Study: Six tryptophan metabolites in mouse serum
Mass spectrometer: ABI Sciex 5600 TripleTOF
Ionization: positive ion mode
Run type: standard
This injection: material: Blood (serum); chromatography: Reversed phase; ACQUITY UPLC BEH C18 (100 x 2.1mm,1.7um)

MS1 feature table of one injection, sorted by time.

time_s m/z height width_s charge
183 239.1616 5.5e1 26 -
183 272.1550 5.0e1 14 -
185 118.0857 5.4e2 204 -
185 285.2790 3.3e2 43 -
185 172.9756 3.2e2 10 -
185 447.2913 2.8e2 24 -
185 138.9705 2.3e2 12 -
185 210.9351 2.2e2 19 -
185 279.0931 2.1e2 10 -
185 483.3527 2.0e2 12 -
185 98.9831 2.0e2 10 -
185 345.8164 1.7e2 14 -
185 360.2091 1.7e2 14 -
185 385.2161 1.5e2 21 -
185 161.0952 1.4e2 12 -
185 368.2711 1.2e2 21 -
185 193.1198 1.0e2 43 -
185 388.2415 9.8e1 38 -
185 284.8364 9.4e1 26 -
185 127.9730 8.4e1 17 -
185 80.9460 6.7e1 17 -
185 115.9391 5.5e1 40 -
188 216.1273 7.1e1 33 -
188 127.9752 4.0e1 17 -
190 55.0078 2.6e2 86 -
190 213.0724 5.8e1 14 -
190 116.9737 4.8e1 31 -
193 541.3934 7.3e1 36 -
193 100.9316 3.9e1 43 -
195 303.8840 2.0e2 29 -
195 261.1295 8.9e1 40 -
195 139.9860 8.6e1 40 -
195 87.0436 7.5e1 36 -
195 141.9372 7.3e1 14 -
195 186.9807 7.0e1 38 -
195 145.0344 6.0e1 36 -
195 153.0904 5.2e1 19 -
197 142.9607 3.8e2 17 -
197 185.9234 2.2e2 12 -
197 275.1633 2.1e2 14 -
